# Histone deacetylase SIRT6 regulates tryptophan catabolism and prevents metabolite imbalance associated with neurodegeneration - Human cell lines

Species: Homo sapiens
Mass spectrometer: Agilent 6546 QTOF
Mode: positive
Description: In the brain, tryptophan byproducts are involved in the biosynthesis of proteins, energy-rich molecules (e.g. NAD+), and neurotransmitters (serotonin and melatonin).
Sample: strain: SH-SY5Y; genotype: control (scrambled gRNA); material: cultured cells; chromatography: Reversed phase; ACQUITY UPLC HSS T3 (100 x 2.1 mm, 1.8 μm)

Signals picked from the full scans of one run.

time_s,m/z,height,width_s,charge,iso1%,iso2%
888,723.489,4.6e4,8,1,44,-
888,79.990,2.3e4,276,-,-,-
888,82.945,2.0e4,109,-,-,-
888,384.311,1.8e4,5,-,-,-
888,60.050,1.7e4,312,-,-,-
890,674.503,5.6e4,6,1,42,-
890,679.459,4.6e4,6,-,-,-
890,132.003,1.7e4,119,-,-,-
893,321.166,1.9e4,5,-,-,-
893,319.224,1.8e4,60,-,-,-
894,630.478,8.1e4,5,1,34,-
894,635.433,6.3e4,5,1,32,-
897,591.407,7.1e4,6,1,31,-
897,663.937,3.1e4,5,-,-,-
897,661.459,1.9e4,5,-,-,-
898,586.452,8.9e4,6,1,34,-
899,641.924,5.5e4,5,2,64,-
899,907.348,4.1e4,13,1,60,20
899,644.402,3.0e4,5,2,62,-
899,930.424,2.8e4,13,1,66,26
899,639.446,2.3e4,5,-,-,-
900,542.425,1.1e5,5,1,32,-
900,547.381,8.4e4,5,1,34,-
900,240.180,1.8e4,85,-,-,-
902,619.911,7.0e4,6,2,67,-
902,622.389,5.0e4,6,2,57,-
902,306.170,3.7e4,89,-,-,-
902,617.433,3.4e4,6,2,76,-
902,352.245,2.5e4,6,-,-,-
902,375.321,2.3e4,5,-,-,-
903,503.354,1.1e5,5,1,34,-
903,498.399,1.1e5,6,1,30,-
903,680.479,6.5e4,69,1,49,12
903,80.948,6.2e4,109,-,-,-
903,726.511,2.7e4,86,-,-,-
903,414.182,2.7e4,5,-,-,-
903,771.493,1.8e4,113,1,55,-
904,283.224,4.6e4,13,1,21,-
904,747.490,2.7e4,100,-,-,-
905,459.328,1.4e5,6,1,27,-
905,378.263,1.1e5,10,1,24,-
905,597.898,1.1e5,5,2,67,-
905,454.373,8.6e4,5,1,25,-
905,600.376,7.2e4,5,2,68,-
905,595.420,5.9e4,5,2,51,-
905,355.187,5.6e4,10,1,22,-
905,173.078,3.8e4,139,-,-,-
905,609.435,2.3e4,5,-,-,-
905,611.913,2.2e4,5,-,-,-
905,333.205,1.8e4,9,-,-,-
905,608.363,1.7e4,5,-,-,-
905,700.555,1.6e4,9,-,-,-
907,104.107,2.9e4,140,-,-,-
908,415.302,1.5e5,6,1,27,-
908,578.362,9.8e4,6,2,68,-
908,573.407,8.9e4,6,2,69,-
908,410.347,5.7e4,6,-,-,-
908,587.423,3.5e4,6,-,-,-
908,589.900,3.3e4,5,-,-,-
908,586.349,2.3e4,6,-,-,-
909,371.276,1.4e5,6,1,21,-
909,327.250,9.4e4,8,1,21,-
909,394.352,8.8e4,8,1,24,-
909,350.326,8.4e4,8,1,21,-
909,366.320,4.4e4,6,-,-,-
909,322.295,2.3e4,8,-,-,-
910,702.411,3.1e4,58,-,-,-
912,556.350,1.5e5,6,2,61,-
912,551.394,1.4e5,6,2,59,-
912,567.887,5.7e4,5,2,66,-
912,565.410,5.7e4,5,2,62,-
912,564.336,3.6e4,5,2,62,-
912,561.859,3.1e4,5,2,65,-
912,375.321,2.6e4,6,-,-,-
912,352.245,2.5e4,6,-,-,-
912,931.734,1.7e4,61,-,-,-
914,543.397,9.8e4,5,2,61,-
914,545.874,9.0e4,6,2,57,-
914,542.323,6.0e4,5,2,58,-
914,539.846,4.6e4,5,2,61,-
914,721.505,3.9e4,55,-,-,-
915,701.408,6.9e4,60,-,-,-
915,217.104,4.3e4,120,-,-,-
917,521.384,1.2e5,6,2,58,-
917,464.830,3.3e4,16,2,59,-
917,957.532,2.4e4,9,1,58,-
917,952.576,2.3e4,8,1,70,-
918,523.861,1.3e5,6,2,60,-
918,441.188,9.6e4,5,-,-,-
918,996.702,9.5e4,6,1,58,-
918,403.232,8.1e4,5,-,-,-
918,520.310,8.0e4,6,2,54,-
918,517.832,6.2e4,5,2,60,-
918,467.308,4.3e4,15,2,47,-
918,908.550,3.5e4,9,-,-,-
918,913.505,3.4e4,8,1,61,-
918,911.626,2.2e4,16,1,57,-
920,498.297,1.0e5,5,2,56,-
920,495.819,7.8e4,5,2,51,-
920,973.605,6.3e4,5,1,52,-
920,980.707,5.3e4,5,1,55,-
920,869.479,3.9e4,8,1,53,-
920,864.524,3.8e4,9,1,61,-
920,513.385,2.4e4,5,-,-,-
920,524.304,2.4e4,5,-,-,-
922,820.498,3.4e4,9,1,63,-
923,476.284,1.2e5,6,2,57,-
923,473.806,8.4e4,6,2,59,-
923,825.453,3.9e4,9,1,67,28
923,491.372,3.1e4,5,-,-,-
923,737.500,3.0e4,11,-,-,-
923,457.308,2.3e4,6,-,-,-
923,466.372,2.2e4,6,-,-,-
923,656.529,2.1e4,9,1,42,-
924,936.681,1.1e5,6,1,51,-
924,929.579,1.1e5,6,1,47,-
924,781.427,3.4e4,8,1,50,-
924,776.471,3.1e4,8,1,55,-
925,688.519,9.2e4,13,-,-,-
925,693.474,6.9e4,13,1,39,-
925,736.541,6.1e4,40,-,-,-
927,455.344,1.2e5,5,2,55,-
927,454.271,1.1e5,5,2,59,-
927,451.793,8.3e4,5,2,48,-
927,469.360,3.6e4,5,2,64,-
927,480.278,3.2e4,5,-,-,-
927,763.516,3.1e4,44,1,68,-
927,722.505,3.0e4,55,-,-,-
927,737.401,2.9e4,8,1,54,-
927,200.200,2.3e4,6,-,-,-
927,435.293,2.1e4,5,-,-,-
927,732.445,2.0e4,8,1,57,-
927,760.478,1.7e4,10,1,55,-
928,686.438,1.2e5,65,-,-,-
928,693.375,2.1e4,6,-,-,-
929,649.448,1.2e5,11,1,40,-
929,432.258,9.7e4,5,2,53,-
929,435.809,8.8e4,5,2,52,-
929,429.780,4.0e4,5,2,55,-
929,413.281,3.4e4,6,-,-,-
929,893.540,2.9e4,5,-,-,-
929,447.346,2.7e4,6,-,-,-
933,849.514,5.4e4,6,-,-,-
933,410.245,3.6e4,5,-,-,-
933,391.267,2.2e4,5,-,-,-
933,363.250,2.2e4,11,-,-,-
934,443.297,3.5e4,5,-,-,-
934,399.271,3.3e4,5,-,-,-
934,487.323,3.1e4,5,-,-,-
935,805.487,7.8e4,5,1,44,16
935,380.245,4.8e4,5,-,-,-
935,533.344,4.5e4,13,-,-,-
935,431.324,4.2e4,13,-,-,-
935,715.519,2.4e4,5,-,-,-
935,905.413,2.4e4,5,-,-,-
935,795.459,1.8e4,5,-,-,-
937,365.345,4.0e4,13,-,-,-
938,761.462,8.5e4,5,1,44,-
938,671.492,3.3e4,5,-,-,-
938,697.477,1.9e4,74,-,-,-
939,489.318,4.4e4,11,-,-,-
939,612.503,3.1e4,9,1,37,-
939,498.426,1.7e4,11,-,-,-
940,707.407,2.3e4,5,-,-,-
942,717.436,7.5e4,6,-,-,-
942,627.466,3.8e4,6,1,43,-
942,363.310,3.7e4,13,1,25,-
942,401.265,2.7e4,13,-,-,-
942,817.361,1.9e4,5,-,-,-
944,673.410,5.2e4,6,1,37,-
944,583.441,4.8e4,5,1,31,-
945,485.112,6.8e4,5,1,44,29
945,508.187,1.6e4,5,-,-,-
947,539.414,5.6e4,5,1,34,-
947,629.383,3.4e4,5,-,-,-
948,633.149,1.1e5,6,1,56,43
948,656.225,6.5e4,6,1,62,45
948,649.123,4.4e4,6,1,61,50
948,628.194,3.2e4,9,1,61,49
948,585.357,2.1e4,5,-,-,-
949,495.388,5.8e4,5,1,37,-
951,451.362,6.7e4,5,1,33,-
952,407.336,9.5e4,5,1,27,-
953,436.399,7.1e4,6,-,-,-
953,386.340,6.9e4,6,-,-,-
953,292.284,4.8e4,5,-,-,-
953,480.425,4.0e4,8,-,-,-
953,275.258,3.9e4,5,-,-,-
954,568.477,4.7e4,9,1,36,-
954,320.315,3.5e4,9,1,22,-
954,959.684,3.2e4,8,1,65,-
954,573.433,1.7e4,9,-,-,-
957,393.308,2.1e4,9,-,-,-
958,659.286,7.0e4,5,-,-,-
958,682.362,6.6e4,5,-,-,-
958,496.328,4.9e4,15,2,49,-
958,493.851,4.6e4,16,2,54,-
959,173.078,3.2e4,68,-,-,-
959,450.320,2.1e4,5,-,-,-
959,427.244,2.1e4,5,-,-,-
961,969.667,2.2e4,19,1,58,-
962,413.286,2.5e4,15,1,30,-
963,687.441,3.5e4,26,-,-,-
963,185.115,3.5e4,63,-,-,-
963,457.313,2.7e4,15,1,29,-
963,501.339,1.9e4,15,1,39,-
964,429.260,1.7e4,6,-,-,-
964,283.094,1.7e4,68,-,-,-
966,839.569,2.0e4,14,1,35,-
966,538.867,1.7e4,5,-,-,-
968,516.854,2.3e4,5,-,-,-
971,746.561,6.2e4,16,-,-,-
971,524.451,5.4e4,9,1,30,-
971,616.489,3.5e4,16,-,-,-
971,529.407,3.1e4,8,1,28,-
971,494.841,3.1e4,5,2,50,-
971,497.318,2.0e4,5,-,-,-
972,461.323,1.5e5,8,1,32,7
972,412.341,1.2e5,8,1,30,-
972,484.400,9.2e4,6,1,29,-
972,396.347,8.7e4,6,1,30,-
972,505.349,8.2e4,8,1,31,8
972,456.368,7.3e4,8,1,35,7
972,500.394,4.6e4,8,1,34,-
973,368.315,7.3e4,8,1,27,-
973,433.271,4.0e4,6,-,-,-
973,472.827,3.9e4,5,-,-,-
973,922.666,2.6e4,6,-,-,-
973,475.305,2.6e4,6,-,-,-
973,927.621,2.3e4,6,-,-,-
973,389.245,2.2e4,8,-,-,-
974,528.434,5.2e4,19,-,-,-
976,878.640,4.8e4,6,1,51,-
976,883.595,3.9e4,6,1,49,-
976,450.814,3.6e4,6,2,46,-
976,453.292,2.0e4,5,-,-,-
977,311.255,1.3e5,19,1,23,-
977,396.357,2.1e4,15,-,-,-
977,512.440,2.1e4,15,-,-,-
978,834.614,8.0e4,6,1,49,-
978,839.569,7.2e4,6,1,43,-
978,377.325,5.7e4,16,1,24,-
978,635.412,5.3e4,16,1,37,15
978,334.331,3.7e4,15,1,26,-
978,151.096,2.4e4,15,-,-,-
978,428.801,2.3e4,6,-,-,-
978,855.543,2.2e4,5,-,-,-
979,643.517,2.3e4,15,-,-,-
981,598.488,9.8e4,16,-,-,-
981,818.618,2.1e4,6,-,-,-
982,790.587,1.3e5,6,1,46,14
982,795.542,1.0e5,6,1,48,-
982,591.386,6.6e4,16,-,-,-
982,811.516,2.9e4,6,1,48,-
983,547.360,7.4e4,16,-,-,-
983,533.392,4.5e4,15,1,17,-
984,751.516,1.5e5,6,1,41,11
984,767.490,3.7e4,6,1,47,-
984,774.592,2.7e4,6,1,48,-
986,415.281,6.2e4,16,1,24,-
986,459.307,5.9e4,16,1,29,-
986,333.299,2.9e4,18,1,23,-
986,450.414,2.3e4,16,1,30,-
987,723.464,5.3e4,6,1,41,-
987,730.566,4.3e4,6,1,47,17
987,371.255,4.3e4,16,1,23,-
987,357.287,2.5e4,16,-,-,-
987,508.456,1.9e4,8,1,37,-
988,480.425,5.2e4,9,1,33,-
988,485.380,4.0e4,8,1,31,-
989,679.438,6.4e4,6,1,36,-
989,686.540,5.7e4,6,1,42,-
989,158.964,3.5e4,160,-,-,-
989,255.933,1.8e4,137,-,-,-
991,642.514,8.5e4,6,1,38,-
991,129.987,6.9e4,104,-,-,-
991,941.776,6.6e4,79,1,66,26
991,425.286,5.0e4,5,-,-,-
991,911.727,3.3e4,76,1,57,-
991,702.212,3.2e4,9,1,62,49
991,417.296,3.2e4,6,-,-,-
991,461.323,2.9e4,4,-,-,-
991,448.362,2.2e4,5,-,-,-
992,889.745,1.2e5,78,1,61,19
992,730.243,7.4e4,9,1,66,50
992,635.412,7.3e4,6,1,33,14
992,707.168,6.7e4,10,1,66,54
992,841.687,4.1e4,78,1,60,-
992,883.696,2.7e4,76,1,54,-
992,910.717,2.5e4,78,-,-,-
992,937.743,2.4e4,78,1,61,-
992,723.141,2.3e4,10,1,66,61
992,373.270,2.3e4,6,-,-,-
992,867.703,2.2e4,78,1,62,-
992,913.743,2.1e4,78,1,60,-
992,887.728,1.8e4,76,1,55,-
993,598.488,1.3e5,6,1,37,9
993,591.386,8.9e4,6,1,34,-
993,869.717,1.8e4,78,-,-,-
993,197.975,1.8e4,84,-,-,-
996,547.360,9.2e4,6,1,29,13
997,503.333,8.1e4,8,1,30,12
998,406.388,2.5e4,8,-,-,-
1001,391.283,5.8e4,8,1,28,-
1001,464.372,4.3e4,9,1,31,-
1001,711.573,3.8e4,54,1,50,-
1001,803.541,2.4e4,6,1,58,-
1001,429.239,2.4e4,8,1,27,-
1001,326.876,1.9e4,90,-,-,-
1002,706.618,2.8e4,49,-,-,-
1003,226.951,3.8e4,123,-,-,-
1003,265.962,2.7e4,98,-,-,-
1003,935.729,1.9e4,76,1,61,-
1004,522.872,3.6e4,23,2,64,-
1004,885.711,2.3e4,76,-,-,-
1006,270.279,4.9e4,6,-,-,-
1006,525.851,2.2e4,21,2,42,-
1006,471.328,1.6e4,21,-,-,-
1007,441.355,3.3e4,8,1,29,-
1007,464.430,2.0e4,8,1,42,-
1008,909.713,4.1e4,78,-,-,-
1009,393.297,1.3e5,8,1,28,-
1009,416.373,6.5e4,8,1,26,-
1009,184.985,3.9e4,73,-,-,-
1009,525.349,3.7e4,21,1,25,-
1011,687.566,1.7e4,79,1,55,32
1012,716.551,5.1e4,21,-,-,-
1013,582.206,9.2e4,6,1,56,37
1013,559.130,8.9e4,6,1,58,33
1013,554.175,2.5e4,5,-,-,-
1013,575.104,2.5e4,5,-,-,-
1014,672.524,1.0e5,21,1,38,9
1014,677.480,6.9e4,20,1,37,12
1014,186.221,4.4e4,101,1,19,-
1016,628.498,1.5e5,23,1,37,10
1017,633.454,1.1e5,20,1,36,10
1017,649.429,2.4e4,20,1,34,-
1017,567.887,2.1e4,6,2,74,-
1017,570.365,2.0e4,6,-,-,-
1018,605.402,3.0e4,20,1,39,-
1018,548.353,2.0e4,6,2,86,-
1019,545.874,2.5e4,6,2,71,-
1021,325.271,5.7e4,13,1,22,-
1021,537.877,2.1e4,6,2,49,-
1022,523.861,3.4e4,6,2,64,-
1022,429.297,2.7e4,10,1,29,-
1022,526.339,2.5e4,6,2,63,-
1022,521.384,1.9e4,6,-,-,-
1022,365.345,1.9e4,26,-,-,-
1022,391.341,1.8e4,11,-,-,-
1022,535.400,1.7e4,5,-,-,-
1022,385.271,1.7e4,11,-,-,-
1023,473.323,3.0e4,11,1,29,-
1023,464.430,2.7e4,14,1,32,-
1023,499.371,2.1e4,6,-,-,-
1024,985.663,5.1e4,6,1,57,-
1024,980.707,4.7e4,6,1,58,-
1024,501.848,4.5e4,6,2,64,-
1024,304.299,3.9e4,71,-,-,-
1024,504.326,3.6e4,6,2,49,-
1024,515.864,3.1e4,5,2,53,-
1024,513.386,2.3e4,5,-,-,-
1026,479.835,5.6e4,6,2,44,-
1026,477.357,1.9e4,6,-,-,-
1027,941.637,9.6e4,6,1,48,16
1027,936.681,9.3e4,6,1,51,15
1027,964.712,6.7e4,6,1,58,19
1027,482.313,4.3e4,6,2,43,-
1027,493.851,4.3e4,6,2,62,-
1027,957.611,3.2e4,6,1,62,-
1027,491.373,2.5e4,6,2,55,-
1027,693.455,1.7e4,21,-,-,-
1028,457.822,4.7e4,6,2,60,-
1028,460.301,3.5e4,6,-,-,-
1028,332.331,1.6e4,49,-,-,-
1029,920.687,1.5e5,6,1,59,18
1029,897.610,1.4e5,6,1,50,17
1029,763.516,9.7e4,23,1,59,-
1029,913.584,5.5e4,6,1,55,-
1029,764.573,5.0e4,26,1,52,-
1029,471.837,4.6e4,6,2,59,-
1029,483.375,2.9e4,8,2,58,-
1029,469.360,1.7e4,5,-,-,-
1031,171.185,7.4e4,38,1,12,-
1031,420.404,6.6e4,15,1,26,-
1031,435.809,2.8e4,6,-,-,-
1032,130.159,1.1e5,231,-,-,-
1032,869.558,8.1e4,6,1,47,-
1032,438.287,2.6e4,5,-,-,-
1032,449.825,2.0e4,5,-,-,-
1033,461.363,4.0e4,6,-,-,-
1034,74.096,1.5e5,38,1,5,-
1034,825.532,1.0e5,6,1,45,20
1034,306.169,4.9e4,21,-,-,-
1034,516.425,2.8e4,10,1,38,-
1034,734.648,2.0e4,16,1,51,-
1034,877.760,2.0e4,11,1,58,-
1036,864.763,1.3e5,10,1,60,-
1036,964.852,1.3e5,8,1,65,27
1036,932.789,1.0e5,10,1,60,-
